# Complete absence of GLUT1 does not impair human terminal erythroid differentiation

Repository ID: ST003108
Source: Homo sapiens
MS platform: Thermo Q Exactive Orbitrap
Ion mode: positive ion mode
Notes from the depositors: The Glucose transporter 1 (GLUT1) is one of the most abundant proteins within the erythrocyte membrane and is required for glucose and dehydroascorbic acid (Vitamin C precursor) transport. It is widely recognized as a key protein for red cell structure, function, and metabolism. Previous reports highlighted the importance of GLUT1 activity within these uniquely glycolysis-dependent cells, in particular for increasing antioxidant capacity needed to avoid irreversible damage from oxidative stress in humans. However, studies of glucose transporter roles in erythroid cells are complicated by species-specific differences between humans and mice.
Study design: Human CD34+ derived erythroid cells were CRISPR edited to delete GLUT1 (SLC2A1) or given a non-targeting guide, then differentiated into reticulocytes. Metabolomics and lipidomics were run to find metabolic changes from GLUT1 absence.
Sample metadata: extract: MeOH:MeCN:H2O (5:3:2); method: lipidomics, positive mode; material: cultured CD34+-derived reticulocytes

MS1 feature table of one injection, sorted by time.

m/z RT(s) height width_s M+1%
1116.243 121 3.6e4 92 -
854.553 121 3.3e4 30 -
218.070 121 3.1e4 94 -
183.010 121 2.7e4 31 -
906.258 121 2.1e4 12 -
501.333 123 7.9e4 10 78
219.174 123 7.5e4 4 -
391.341 123 6.7e4 5 -
828.537 123 6.4e4 18 47
493.363 123 3.0e4 9 -
199.133 123 2.4e4 13 -
376.318 124 1.0e5 7 -
385.379 124 7.8e4 5 -
369.384 124 6.5e4 5 -
319.300 124 5.4e4 7 -
212.201 124 4.5e4 5 -
918.605 124 4.3e4 18 -
700.453 124 4.0e4 8 -
688.455 124 3.8e4 13 -
431.068 125 1.7e5 5 -
714.473 125 6.0e4 9 -
852.592 125 4.6e4 13 -
660.423 125 2.1e4 9 -
142.035 125 1.8e4 7 -
313.274 126 1.0e5 12 -
353.266 126 7.1e4 5 -
355.070 126 6.2e4 22 -
158.049 126 2.5e4 14 -
762.527 126 2.4e4 7 -
349.237 128 4.3e4 8 -
864.595 128 3.4e4 12 -
176.983 128 2.5e4 21 -
260.081 128 2.1e4 7 -
152.107 128 2.0e4 12 -
717.554 129 1.6e5 5 42
580.397 129 7.9e4 7 -
860.530 129 6.8e4 13 50
890.574 129 3.6e4 23 -
862.542 129 3.3e4 14 -
201.063 129 2.0e4 14 -
715.538 130 1.4e5 7 51
592.397 130 1.3e5 9 -
365.320 130 4.6e4 5 -
265.253 130 3.2e4 9 -
199.169 130 2.3e4 16 -
285.242 130 2.1e4 14 -
399.326 132 1.2e5 11 -
874.580 132 1.1e5 16 49
892.590 132 1.1e5 12 48
776.543 132 1.1e5 12 50
786.527 132 9.6e4 9 -
445.120 132 8.9e4 8 -
283.263 132 7.3e4 69 -
900.595 132 6.5e4 14 46
704.486 132 6.5e4 8 -
920.622 132 6.3e4 9 -
606.413 132 4.8e4 8 -
539.478 132 3.9e4 8 -
702.470 132 3.5e4 13 -
159.169 132 2.2e4 11 -
233.054 132 2.2e4 11 -
490.316 132 1.7e4 8 -
706.501 133 1.5e5 5 -
772.516 133 1.1e5 5 -
459.268 133 5.8e4 14 -
517.317 133 5.6e4 8 -
982.278 133 2.2e4 30 -
262.982 133 2.2e4 16 -
270.279 134 1.5e5 5 -
340.394 134 8.7e4 5 -
627.461 134 8.5e4 4 -
718.501 134 6.8e4 8 -
385.234 134 5.6e4 9 -
816.538 134 5.5e4 7 -
872.564 134 5.3e4 27 -
818.553 134 3.8e4 29 -
421.306 134 3.4e4 5 -
325.310 134 2.6e4 11 -
856.569 136 1.3e5 21 49
620.429 136 1.2e5 5 -
578.417 136 8.7e4 7 -
228.196 136 6.8e4 8 -
826.522 136 6.7e4 7 -
902.611 136 6.0e4 14 54
844.568 136 4.0e4 13 51
474.269 136 2.5e4 30 -
898.580 136 2.4e4 13 -
339.326 136 2.3e4 13 -
170.094 136 2.2e4 13 -
241.180 136 2.0e4 12 -
413.341 137 1.2e5 7 -
395.388 137 8.4e4 5 -
314.342 137 7.3e4 7 -
904.626 137 5.7e4 17 -
1177.211 137 2.0e4 9 -
298.347 138 6.6e4 18 -
844.533 138 5.4e4 14 -
531.330 138 4.0e4 10 -
927.533 138 3.8e4 5 -
335.125 138 2.3e4 21 -
848.608 140 1.0e5 7 -
774.527 140 6.8e4 16 49
850.616 140 4.2e4 5 -
770.495 140 3.7e4 10 -
373.233 140 2.8e4 21 -
274.274 140 2.2e4 12 -
688.454 141 1.5e5 4 -
874.625 141 1.5e5 8 -
459.285 141 1.1e5 7 -
846.590 141 1.1e5 8 52
310.310 141 1.0e5 7 -
483.379 141 9.8e4 7 -
483.272 141 8.5e4 7 -
507.286 141 8.2e4 7 -
567.343 141 7.6e4 5 -
745.585 141 7.1e4 8 -
423.214 141 6.6e4 21 -
381.167 141 5.3e4 9 -
445.233 141 4.9e4 62 -
421.255 141 3.4e4 22 -
489.225 141 3.3e4 5 -
216.028 141 3.3e4 86 -
399.228 141 3.2e4 21 -
489.281 141 3.1e4 25 -
139.075 141 2.7e4 26 -
505.312 141 2.7e4 6 -
477.282 141 2.7e4 5 -
267.159 141 2.7e4 21 -
445.291 141 2.5e4 20 -
533.344 141 2.4e4 12 -
375.213 141 2.2e4 12 -
341.305 142 1.0e5 13 -
743.570 142 7.0e4 5 -
447.270 142 4.7e4 51 -
744.518 142 4.6e4 12 -
491.297 142 3.7e4 21 -
415.244 142 3.1e4 21 -
170.154 142 2.7e4 74 -
413.394 142 2.6e4 8 -
359.218 142 2.3e4 10 -
161.014 142 2.1e4 8 -
449.362 144 1.4e5 5 -
951.534 144 8.9e4 13 -
634.444 144 7.0e4 7 -
459.305 144 5.5e4 10 -
336.326 145 1.2e5 8 -
211.133 145 3.1e4 111 -
746.531 146 1.6e5 6 56
754.500 146 1.6e5 4 -
730.536 146 1.1e5 10 49
888.630 146 6.7e4 10 -
884.600 146 6.3e4 18 68
581.525 146 5.8e4 8 -
311.294 146 5.7e4 38 -
882.583 146 5.7e4 16 -
826.557 146 3.9e4 10 -
199.169 146 2.8e4 13 -
190.050 147 1.6e5 5 -
464.372 147 1.5e5 5 -
728.521 147 1.5e5 8 64
365.320 147 1.1e5 8 -
139.039 147 9.3e4 5 -
843.655 147 9.1e4 5 -
885.549 147 5.6e4 6 -
828.574 147 5.3e4 13 -
868.604 147 4.8e4 14 -
730.500 147 4.8e4 10 -
980.278 147 3.5e4 128 -
1116.242 147 3.5e4 22 104
137.096 147 3.3e4 86 -
424.363 147 3.1e4 14 -
405.260 147 2.9e4 39 -
153.091 147 2.8e4 138 -
430.259 147 2.5e4 10 -
1008.658 149 1.7e5 6 -
886.615 149 1.3e5 10 47
966.628 149 1.2e5 6 -
399.346 149 9.2e4 8 -
800.543 149 8.0e4 14 54
783.572 149 7.1e4 16 -
726.541 149 5.0e4 5 -
870.620 149 4.2e4 14 -
182.190 149 3.1e4 40 -
360.208 149 2.8e4 13 -
762.561 150 1.0e5 9 -
237.185 150 3.2e4 113 -
255.195 150 2.5e4 35 -
748.548 151 1.7e5 8 49
934.673 151 1.5e5 6 62
782.531 151 1.5e5 9 57
405.300 151 6.2e4 6 -
881.522 151 4.8e4 5 -
448.269 151 4.2e4 73 -
489.280 151 3.2e4 18 -
183.010 151 2.3e4 10 -
836.544 153 1.3e5 5 -
822.562 153 1.1e5 21 58
756.517 153 8.4e4 19 69
437.435 153 7.6e4 7 -
705.554 153 7.0e4 7 -
